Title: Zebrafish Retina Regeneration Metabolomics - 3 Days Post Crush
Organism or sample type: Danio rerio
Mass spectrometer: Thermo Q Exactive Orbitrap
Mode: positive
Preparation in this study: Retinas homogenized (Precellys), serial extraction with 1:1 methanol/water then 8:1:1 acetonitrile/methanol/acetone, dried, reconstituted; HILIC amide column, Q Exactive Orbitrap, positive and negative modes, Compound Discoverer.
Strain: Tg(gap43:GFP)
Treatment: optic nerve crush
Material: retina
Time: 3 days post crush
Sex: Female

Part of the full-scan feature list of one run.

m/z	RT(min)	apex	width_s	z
114.092	0.06	9.6e6	6	-
217.107	0.10	5.7e6	6	-
122.097	0.12	4.6e7	19	-
122.097	0.17	4.4e7	4	-
217.107	0.22	5.9e6	5	-
123.100	0.22	4.0e6	16	-
135.102	0.34	3.5e6	10	-
108.081	0.39	4.7e6	5	-
123.100	0.39	3.9e6	15	-
130.159	0.41	4.4e6	10	-
108.081	0.45	4.8e6	4	-
130.159	0.53	4.4e6	5	-
122.097	0.55	5.1e7	31	-
250.118	0.66	3.9e7	3	1
170.056	0.66	5.6e6	3	-
166.086	0.67	1.9e9	4	1
167.089	0.67	1.8e8	4	1
393.285	0.67	6.6e7	5	1
138.055	0.67	3.5e7	4	1
376.259	0.67	3.0e7	4	1
399.250	0.67	1.8e7	4	1
186.055	0.67	1.6e7	4	-
246.112	0.67	1.4e7	6	1
181.122	0.67	1.3e7	4	1
113.060	0.67	1.2e7	7	1
222.112	0.67	1.0e7	4	1
93.057	0.67	7.5e6	4	-
245.110	0.67	7.4e6	4	-
249.123	0.67	5.9e6	4	-
244.097	0.67	5.9e6	4	-
207.113	0.67	5.0e6	3	-
158.154	0.67	4.8e6	4	-
159.065	0.67	4.6e6	4	-
236.113	0.67	3.6e6	4	-
229.143	0.67	3.5e6	4	-
208.097	0.69	7.0e8	5	1
162.055	0.69	2.2e8	4	1
232.097	0.69	8.8e7	4	1
225.123	0.69	5.4e7	4	1
217.107	0.69	4.9e7	5	1
180.065	0.69	2.8e7	4	1
373.175	0.69	1.8e7	3	1
316.154	0.69	1.1e7	6	1
234.133	0.69	7.2e6	7	1
204.102	0.69	5.5e6	5	-
288.123	0.69	4.5e6	5	1
253.154	0.69	3.4e6	4	-
173.081	0.69	3.3e6	5	-
182.081	0.69	3.3e6	6	-
205.079	0.71	6.2e8	5	1
278.138	0.71	4.5e7	6	1
415.211	0.71	2.9e7	4	1
194.081	0.71	2.8e7	5	-
432.238	0.71	1.3e7	3	1
299.121	0.71	1.2e7	4	1
219.095	0.71	1.2e7	5	-
148.039	0.71	1.1e7	5	1
119.086	0.71	4.3e6	6	-
234.116	0.71	3.7e6	4	-
163.133	0.73	2.3e7	5	1
260.128	0.73	1.3e7	6	1
207.159	0.73	6.5e6	4	-
427.186	0.73	6.2e6	3	-
264.123	0.73	5.7e6	7	1
146.060	0.73	4.7e6	4	-
334.164	0.73	3.9e6	6	1
107.071	0.73	3.7e6	6	-
220.097	0.74	1.1e9	5	1
221.094	0.74	4.1e6	4	-
149.117	0.74	3.3e6	5	-
179.064	0.76	4.4e7	5	-
274.107	0.76	2.2e7	5	1
211.110	0.76	1.0e7	3	-
123.081	0.76	4.4e6	13	1
135.102	0.78	3.5e7	4	-
165.048	0.78	7.8e6	5	-
364.139	0.78	4.4e6	5	1
89.060	0.78	4.1e6	6	-
73.065	0.78	3.3e6	5	-
198.098	0.80	1.7e9	7	1
199.101	0.80	8.9e7	7	1
260.091	0.80	4.0e6	5	-
144.048	0.81	1.2e9	6	1
145.051	0.81	7.4e7	5	-
197.094	0.81	4.4e7	6	-
199.095	0.81	2.2e7	7	1
226.180	0.81	1.8e7	4	-
244.191	0.81	1.2e7	4	-
197.117	0.83	1.0e7	4	-
215.128	0.83	7.4e6	4	-
212.164	0.83	4.5e6	4	-
173.107	0.85	3.6e7	6	1
121.068	0.85	1.5e7	5	1
144.051	0.85	5.0e6	7	-
138.055	0.87	5.6e7	4	1
105.037	0.87	6.3e6	6	-
188.074	0.88	4.3e7	5	1
114.092	0.88	2.3e7	7	1
204.065	0.88	3.7e6	3	-
170.063	0.88	3.5e6	5	-
